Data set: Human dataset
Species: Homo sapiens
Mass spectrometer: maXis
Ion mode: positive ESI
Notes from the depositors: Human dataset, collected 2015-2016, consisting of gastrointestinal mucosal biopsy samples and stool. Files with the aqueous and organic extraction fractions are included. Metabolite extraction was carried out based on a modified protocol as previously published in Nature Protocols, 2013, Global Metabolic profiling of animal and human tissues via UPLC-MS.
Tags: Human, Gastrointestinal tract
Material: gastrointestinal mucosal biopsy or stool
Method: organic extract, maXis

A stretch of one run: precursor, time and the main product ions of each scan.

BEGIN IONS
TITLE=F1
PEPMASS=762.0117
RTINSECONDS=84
333.946 8
351.142 9
373.971 18
435.965 10
460.977 9
518.000 10
520.001 9
540.001 18
602.026 35
603.023 12
677.963 100
678.732 9
693.990 11
694.029 9
695.973 65
696.995 14
713.975 18
719.970 9
721.949 30
722.964 15
739.964 37
740.970 17
END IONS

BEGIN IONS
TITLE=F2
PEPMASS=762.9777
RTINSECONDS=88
204.982 13
478.001 21
540.000 44
602.024 50
603.028 18
647.961 13
651.967 15
677.964 100
678.167 13
679.953 17
693.985 12
695.976 76
696.967 13
705.989 18
715.977 17
718.999 20
721.960 89
722.962 26
723.945 22
737.971 14
739.965 43
741.957 22
END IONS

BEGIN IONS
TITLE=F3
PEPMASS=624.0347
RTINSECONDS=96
331.954 2
393.971 3
455.989 3
475.994 3
477.991 5
540.007 13
558.018 4
622.031 100
624.036 2
END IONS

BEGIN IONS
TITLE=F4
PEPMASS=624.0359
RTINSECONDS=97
331.954 2
393.971 3
455.989 3
475.994 3
477.991 5
540.007 13
541.010 2
558.018 4
622.032 100
624.034 3
END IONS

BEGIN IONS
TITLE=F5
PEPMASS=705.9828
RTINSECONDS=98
331.910 5
391.981 5
393.986 6
404.025 7
435.982 5
482.030 7
539.997 7
582.014 11
583.028 6
602.022 45
603.031 10
604.033 5
617.972 7
619.505 6
637.966 6
639.994 8
644.004 23
645.026 6
685.975 8
687.001 12
690.003 11
705.981 100
END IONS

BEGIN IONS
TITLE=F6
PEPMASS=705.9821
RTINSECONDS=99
450.931 7
477.995 8
502.004 9
517.990 6
518.044 8
520.002 8
522.270 6
528.588 8
539.030 6
577.952 7
582.015 10
602.025 67
603.029 14
622.030 8
636.872 6
644.008 21
645.010 7
661.945 7
667.029 6
685.981 10
686.978 9
705.979 100
END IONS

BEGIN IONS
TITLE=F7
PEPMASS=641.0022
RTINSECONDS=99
186.994 22
188.013 21
209.978 22
211.052 34
231.906 19
260.929 20
270.973 22
276.985 25
318.139 31
335.836 22
369.015 20
457.978 21
491.889 26
518.937 22
521.997 19
537.987 23
540.000 23
552.111 20
588.927 21
602.023 100
603.021 33
641.007 31
END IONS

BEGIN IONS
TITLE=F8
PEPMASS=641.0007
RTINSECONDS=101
107.948 13
229.925 15
291.906 13
297.980 18
306.209 23
318.994 17
329.997 16
331.224 17
414.986 16
423.785 14
425.897 15
455.984 21
477.970 18
538.013 14
540.008 24
566.559 18
579.977 18
582.025 15
584.020 13
602.027 100
604.033 16
619.964 26
END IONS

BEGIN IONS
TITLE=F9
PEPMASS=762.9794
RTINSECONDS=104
540.009 25
564.037 15
582.017 15
602.022 53
631.950 13
675.951 13
677.961 100
678.219 14
678.966 28
693.978 16
695.974 66
696.978 15
713.962 13
713.977 16
715.972 14
721.953 31
722.964 21
723.956 14
737.959 19
739.962 47
740.978 15
741.970 28
END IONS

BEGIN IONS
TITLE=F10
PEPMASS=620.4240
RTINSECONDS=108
269.935 4
289.944 6
290.927 4
291.938 5
329.959 4
331.953 15
333.947 4
351.959 9
353.955 6
373.964 4
393.969 20
395.965 6
413.977 14
415.971 13
455.986 22
457.982 7
475.992 23
477.989 35
478.984 6
540.005 100
541.007 13
558.015 32
END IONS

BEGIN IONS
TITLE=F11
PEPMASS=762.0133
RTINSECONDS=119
393.989 19
415.980 15
502.904 18
540.004 62
564.003 15
602.020 68
603.020 19
629.943 27
675.969 22
676.970 20
677.958 100
678.948 22
686.276 20
695.968 75
719.001 20
721.950 55
722.779 19
722.953 27
723.952 23
738.969 20
739.948 83
740.967 29
END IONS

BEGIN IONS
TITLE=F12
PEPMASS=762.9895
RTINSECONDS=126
331.956 15
398.975 16
540.005 49
544.012 16
545.034 15
582.020 17
598.011 16
602.028 82
603.022 16
653.934 14
675.948 17
677.958 100
678.959 35
679.962 17
695.966 71
718.973 20
719.974 16
721.094 14
721.952 60
722.963 18
739.962 59
740.962 17
END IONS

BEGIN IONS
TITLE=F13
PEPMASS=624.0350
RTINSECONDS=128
393.972 3
455.988 2
475.995 3
477.990 4
540.008 11
558.018 3
622.032 100
624.034 2
END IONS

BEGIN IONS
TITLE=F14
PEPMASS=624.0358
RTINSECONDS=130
393.972 2
455.990 2
475.996 3
477.991 5
540.008 12
558.018 4
622.032 100
END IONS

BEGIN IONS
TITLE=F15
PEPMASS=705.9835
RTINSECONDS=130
122.033 6
254.924 7
407.926 7
457.795 6
496.007 5
518.005 7
538.001 6
540.006 8
540.048 6
558.035 6
561.999 6
573.961 7
582.021 21
602.026 72
602.690 6
603.020 21
637.980 6
644.015 18
646.026 6
665.979 7
685.976 14
705.980 100
END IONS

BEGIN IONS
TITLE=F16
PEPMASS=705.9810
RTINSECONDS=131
243.942 7
431.965 8
442.288 8
498.001 9
518.005 11
519.998 9
538.030 7
541.995 8
569.961 7
582.015 13
596.976 7
602.024 75
603.027 14
604.952 8
622.042 8
644.004 17
657.987 8
665.974 7
685.968 12
686.970 12
703.982 7
705.981 100
END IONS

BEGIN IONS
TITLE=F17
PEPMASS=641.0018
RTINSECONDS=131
168.033 13
186.963 11
210.041 12
250.913 12
287.961 11
309.995 14
317.986 13
391.986 16
451.882 12
474.816 12
496.986 11
540.005 11
582.029 16
602.022 100
603.028 34
605.023 17
619.962 16
620.896 11
622.176 14
631.024 13
638.012 15
638.960 13
END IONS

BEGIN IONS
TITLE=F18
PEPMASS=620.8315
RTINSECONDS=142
269.937 6
274.932 5
289.944 9
290.928 4
291.941 4
329.958 5
331.954 11
333.951 5
351.960 10
353.955 6
393.971 26
395.966 5
413.978 14
415.973 16
455.988 22
457.985 4
475.994 25
477.991 41
478.987 4
540.006 100
541.009 13
558.018 35
END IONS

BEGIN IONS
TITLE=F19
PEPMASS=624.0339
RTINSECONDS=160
393.971 3
413.977 2
415.973 2
455.987 3
475.994 3
477.990 6
540.007 14
558.017 4
622.031 100
624.034 2
END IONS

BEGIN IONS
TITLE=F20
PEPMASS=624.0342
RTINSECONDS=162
331.953 2
393.972 3
455.988 3
475.995 3
477.989 5
540.007 12
558.017 4
622.031 100
624.032 2
END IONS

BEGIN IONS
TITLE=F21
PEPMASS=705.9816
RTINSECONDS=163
230.980 10
258.862 8
270.973 8
328.823 10
471.811 11
518.001 12
534.810 10
577.952 10
582.014 15
602.022 56
603.037 21
622.022 29
644.022 14
645.009 8
665.959 15
677.990 12
678.988 9
685.983 25
686.979 13
687.998 8
703.055 9
705.982 100
END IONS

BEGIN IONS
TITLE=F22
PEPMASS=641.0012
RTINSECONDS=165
186.966 18
226.067 12
229.916 18
232.980 13
270.992 12
296.203 18
328.704 14
329.997 14
356.754 12
372.075 12
397.192 15
443.703 12
453.999 12
516.622 15
518.001 14
540.004 20
542.009 13
545.271 18
602.023 100
603.024 27
605.971 13
617.960 12
END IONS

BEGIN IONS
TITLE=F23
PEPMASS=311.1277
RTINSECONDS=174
114.091 19
129.101 7
140.001 6
150.054 7
152.037 39
158.013 7
159.061 8
170.048 53
171.051 6
188.060 38
197.100 6
198.043 100
199.047 9
204.033 8
206.069 17
215.043 8
216.054 84
217.058 9
234.065 30
281.093 8
285.088 6
299.105 8
END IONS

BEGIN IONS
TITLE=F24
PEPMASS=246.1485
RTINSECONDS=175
96.082 10
114.092 4
124.057 3
124.084 5
133.064 17
136.073 66
141.997 3
142.070 30
142.150 3
144.063 3
151.075 100
152.038 30
152.075 5
153.041 4
153.071 6
160.080 25
170.048 50
171.050 4
177.099 3
188.058 31
199.113 15
206.068 8
END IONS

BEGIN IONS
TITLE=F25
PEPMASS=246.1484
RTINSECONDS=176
96.082 4
114.091 6
133.063 16
136.073 48
142.070 41
151.075 100
152.038 38
152.076 3
153.039 4
153.071 3
160.080 24
163.086 2
170.049 60
171.053 2
188.059 36
189.063 2
190.110 3
199.110 4
206.070 6
210.123 3
211.078 3
END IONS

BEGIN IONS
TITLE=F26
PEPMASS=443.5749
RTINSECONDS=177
152.036 16
157.131 17
170.048 44
188.020 25
188.057 16
215.033 33
225.055 16
233.043 50
234.022 20
234.047 18
251.059 30
282.100 16
283.094 100
284.096 20
285.091 29
299.101 27
300.106 41
301.105 53
303.101 34
328.111 23
329.102 20
376.033 15
END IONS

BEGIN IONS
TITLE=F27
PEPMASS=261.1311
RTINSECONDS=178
102.055 13
103.054 12
109.065 13
110.071 13
113.961 16
119.048 11
136.077 18
138.090 13
142.004 16
147.120 12
151.071 12
159.007 14
169.984 12
170.044 19
174.001 12
174.995 12
176.081 11
186.115 12
187.999 16
202.034 12
223.058 11
261.131 100
END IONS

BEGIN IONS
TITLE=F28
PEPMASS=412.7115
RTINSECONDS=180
102.055 19
110.072 42
120.082 11
130.051 19
136.075 10
148.059 41
166.061 44
209.140 16
220.108 48
221.111 17
227.105 13
237.135 100
238.136 11
241.083 14
251.151 18
252.155 11
279.145 11
324.205 11
350.218 24
351.219 13
352.190 14
380.195 15
END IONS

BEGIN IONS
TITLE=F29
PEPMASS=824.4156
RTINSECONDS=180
166.059 16
169.097 14
220.111 21
237.136 98
238.145 15
290.167 17
334.191 17
342.130 22
350.219 34
352.200 17
374.157 29
380.193 15
413.174 14
423.272 17
451.015 14
451.270 49
452.270 19
475.208 25
502.151 16
553.224 14
780.395 14
824.411 100
END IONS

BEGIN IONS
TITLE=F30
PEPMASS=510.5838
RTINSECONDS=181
103.058 20
110.072 56
136.075 100
157.135 19
173.093 45
175.118 27
183.071 21
189.040 20
209.105 27
215.141 27
226.126 26
238.133 20
242.117 21
258.104 25
265.118 19
266.122 34
287.141 23
304.157 37
365.192 21
400.209 19
409.245 19
488.279 23
END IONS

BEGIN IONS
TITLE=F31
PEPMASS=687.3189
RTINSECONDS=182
102.054 79
110.072 59
136.075 36
148.060 79
157.133 54
185.129 38
201.086 31
258.105 39
261.145 100
266.123 47
337.199 31
365.192 28
408.235 42
436.228 47
443.216 48
457.211 37
521.732 72
522.232 56
557.249 45
557.754 44
622.295 53
623.295 26
END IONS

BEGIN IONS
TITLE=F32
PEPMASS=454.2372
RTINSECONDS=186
102.052 11
110.071 90
120.081 53
129.101 19
136.075 17
141.102 21
156.077 100
157.083 9
169.097 25
199.105 15
223.152 15
237.129 11
252.145 13
255.144 19
262.131 27
268.166 10
270.142 11
280.140 69
281.140 25
326.182 10
393.229 28
423.229 11
END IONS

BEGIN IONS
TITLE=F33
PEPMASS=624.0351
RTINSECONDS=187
393.971 3
413.977 2
415.974 2
455.988 3
475.993 3
477.989 5
540.007 13
558.017 4
622.031 100
624.034 3
END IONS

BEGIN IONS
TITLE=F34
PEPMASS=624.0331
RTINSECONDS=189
393.971 4
413.977 3
455.988 3
475.993 3
477.989 5
540.006 14
558.017 4
622.031 100
624.035 3
END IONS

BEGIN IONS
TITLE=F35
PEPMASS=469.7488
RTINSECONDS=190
110.071 100
120.081 35
129.103 25
130.112 17
169.097 28
199.110 15
209.104 25
237.134 21
239.125 17
251.151 19
252.156 23
260.112 15
262.136 20
280.140 67
290.155 15
298.147 17
306.129 14
308.170 15
365.148 17
415.704 15
428.260 22
462.258 15
END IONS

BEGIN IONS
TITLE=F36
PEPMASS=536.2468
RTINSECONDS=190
110.072 100
120.080 43
130.050 31
135.067 14
136.076 67
147.080 14
186.090 14
192.103 33
193.103 20
207.123 12
213.088 13
235.118 44
237.122 57
238.125 15
257.141 14
282.117 14
369.169 14
400.165 13
432.686 17
491.287 14
497.210 14
499.227 13
END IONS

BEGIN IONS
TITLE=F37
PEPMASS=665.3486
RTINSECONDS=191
120.080 65
171.113 44
173.130 25
183.064 20
183.111 21
197.179 17
199.107 52
203.100 21
211.107 20
217.136 19
221.115 28
229.113 17
245.128 27
292.124 17
300.154 20
309.162 20
318.166 100
319.173 18
457.151 15
528.293 17
622.029 27
640.276 23
END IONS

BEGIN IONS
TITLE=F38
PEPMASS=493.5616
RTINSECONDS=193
110.071 100
111.075 21
120.081 39
136.077 45
166.060 22
166.086 19
174.091 37
192.103 27
195.084 30
207.127 25
225.098 23
235.119 48
237.125 55
263.102 18
282.125 19
283.143 18
285.131 39
341.167 17
353.152 18
377.193 18
382.180 20
400.161 33
END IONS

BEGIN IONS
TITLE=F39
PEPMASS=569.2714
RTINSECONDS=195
110.072 58
113.109 16
120.080 19
136.076 36
157.083 14
166.063 28
195.087 19
207.124 17
225.097 25
235.117 26
236.115 15
237.123 100
238.127 14
256.164 16
257.159 22
258.136 15
279.122 16
285.132 29
311.153 16
441.211 19
513.253 16
566.427 23
END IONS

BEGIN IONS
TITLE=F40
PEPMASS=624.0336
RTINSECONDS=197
393.970 3
413.975 2
455.988 3
475.994 3
477.990 5
540.007 13
541.010 2
558.017 5
622.031 100
624.034 3
END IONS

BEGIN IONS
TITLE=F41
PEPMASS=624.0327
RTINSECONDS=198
393.971 4
413.977 2
455.987 3
475.993 4
477.988 5
540.005 14
541.007 2
558.014 5
622.029 100
624.029 2
END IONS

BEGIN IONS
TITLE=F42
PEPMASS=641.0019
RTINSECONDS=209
136.081 12
159.093 14
173.131 11
274.937 11
275.926 10
284.954 14
312.158 12
319.272 10
334.990 11
367.182 10
371.977 12
392.913 10
435.978 12
475.975 10
537.987 13
542.006 12
582.017 15
591.978 10
602.023 100
603.014 11
622.043 11
623.473 16
END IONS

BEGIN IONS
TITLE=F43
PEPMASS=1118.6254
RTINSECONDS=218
227.173 14
248.125 25
249.139 9
284.135 10
288.916 9
312.235 15
326.246 16
385.190 12
386.194 20
425.312 14
426.319 13
475.287 13
485.501 10
489.307 13
531.259 100
532.258 34
588.381 23
659.424 10
694.319 18
695.310 10
700.595 10
973.552 11
END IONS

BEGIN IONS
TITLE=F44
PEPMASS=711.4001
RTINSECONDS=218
114.102 9
171.146 14
173.128 9
196.088 10
199.180 15
200.185 11
216.145 9
227.175 100
228.172 15
263.133 13
273.173 10
326.245 40
327.248 24
369.191 9
418.214 11
418.717 14
419.218 10
426.125 16
499.245 17
518.250 10
605.297 10
622.041 13
END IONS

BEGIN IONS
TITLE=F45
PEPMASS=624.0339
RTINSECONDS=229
393.971 3
413.978 2
455.987 2
475.993 3
477.989 5
540.006 13
558.016 4
622.030 100
624.032 2
END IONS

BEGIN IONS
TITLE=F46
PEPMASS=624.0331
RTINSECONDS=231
393.970 4
413.977 2
455.987 3
475.992 3
477.989 6
540.006 15
558.015 4
622.029 100
624.034 2
END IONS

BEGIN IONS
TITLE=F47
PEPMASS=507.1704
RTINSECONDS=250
133.066 46
134.070 8
180.011 11
189.022 57
190.026 12
191.016 5
195.037 6
207.033 90
208.037 12
225.044 100
226.046 10
243.054 76
244.057 8
245.051 6
266.074 5
339.091 21
340.085 5
357.101 27
358.108 8
375.111 45
376.116 14
393.122 12
END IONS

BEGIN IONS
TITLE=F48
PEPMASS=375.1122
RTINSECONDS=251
105.075 12
107.091 13
109.092 10
123.075 10
133.066 76
134.074 18
137.063 10
180.013 26
189.023 64
207.034 93
208.035 20
222.072 12
225.043 100
226.042 12
243.055 67
244.058 11
248.058 12
308.855 11
339.094 12
355.006 9
357.107 15
375.117 25
END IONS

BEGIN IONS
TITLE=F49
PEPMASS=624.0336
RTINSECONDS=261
331.952 2
393.970 3
413.978 2
455.987 3
475.993 4
477.988 6
540.006 14
558.015 5
622.030 100
624.032 3
END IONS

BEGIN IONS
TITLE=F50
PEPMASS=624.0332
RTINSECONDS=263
393.971 3
415.974 2
455.988 2
475.994 3
477.990 4
540.007 11
558.017 4
622.031 100
624.032 2
END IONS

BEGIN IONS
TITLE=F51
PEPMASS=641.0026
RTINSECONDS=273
129.992 9
155.141 10
163.010 13
208.938 10
252.995 9
315.291 9
377.984 10
395.999 11
401.009 11
415.160 9
422.107 9
422.990 13
453.994 10
519.027 11
540.014 16
541.997 9
548.972 10
562.026 10
582.021 15
602.023 100
603.054 12
619.974 11
END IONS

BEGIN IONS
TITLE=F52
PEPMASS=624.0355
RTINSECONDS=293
331.954 2
393.970 4
413.978 2
455.988 3
475.995 4
477.990 7
540.006 14
558.017 5
622.031 100
624.035 3
END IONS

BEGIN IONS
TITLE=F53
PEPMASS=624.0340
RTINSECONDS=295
393.972 3
413.978 3
415.974 2
455.987 3
475.994 3
477.989 6
540.006 14
541.006 2
558.016 5
622.030 100
624.034 3
END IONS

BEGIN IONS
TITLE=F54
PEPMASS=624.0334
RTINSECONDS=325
331.956 2
351.959 2
393.971 3
413.976 2
415.972 2
455.987 4
475.993 4
477.989 6
540.006 14
558.017 6
622.030 100
624.033 3
END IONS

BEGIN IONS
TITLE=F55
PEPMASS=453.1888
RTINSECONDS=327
105.068 4
107.088 5
127.041 4
133.065 11
134.070 6
135.082 6
157.088 4
189.024 4
193.914 4
199.064 5
203.014 4
221.039 4
222.924 5
227.052 4
264.059 4
279.977 4
286.118 4
319.117 4
333.357 4
335.076 4
435.172 4
453.188 100
END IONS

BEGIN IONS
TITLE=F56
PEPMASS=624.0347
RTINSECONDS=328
393.970 4
413.977 2
415.971 2
455.988 3
475.994 3
477.989 6
540.006 13
558.016 4
622.030 100
624.034 3
END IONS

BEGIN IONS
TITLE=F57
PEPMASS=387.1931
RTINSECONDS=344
101.058 6
119.960 5
121.067 6
162.926 5
163.046 6
175.015 100
176.018 8
181.027 5
227.047 16
231.079 16
232.073 8
235.954 6
244.993 6
247.135 6
257.222 5
275.071 19
331.132 54
332.133 5
333.135 7
342.208 6
345.874 6
387.191 8
END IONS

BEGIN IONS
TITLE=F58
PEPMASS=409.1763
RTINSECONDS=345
98.061 8
119.083 10
127.086 6
148.967 7
156.981 8
170.048 12
190.062 9
196.141 7
197.081 7
218.129 7
221.909 7
247.939 9
254.063 6
272.870 7
284.061 7
313.224 10
315.687 9
324.991 7
326.895 7
336.080 7
340.222 7
409.175 100
END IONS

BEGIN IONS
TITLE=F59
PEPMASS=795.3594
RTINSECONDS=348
188.143 7
197.923 6
253.042 6
311.086 6
323.887 6
349.220 6
379.188 6
406.784 6
409.177 100
410.177 19
411.236 12
412.330 8
438.196 7
444.164 7
450.195 6
473.104 6
509.446 6
556.454 7
573.596 6
617.133 6
672.074 7
724.004 6
END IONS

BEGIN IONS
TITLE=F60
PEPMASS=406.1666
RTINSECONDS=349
121.065 18
125.003 14
163.023 14
163.078 14
169.010 14
175.018 74
193.964 17
202.173 15
210.041 14
222.119 17
231.077 14
273.139 13
275.071 38
283.062 20
285.130 17
309.123 15
318.181 13
331.132 100
331.213 29
332.131 23
341.235 14
364.065 13
END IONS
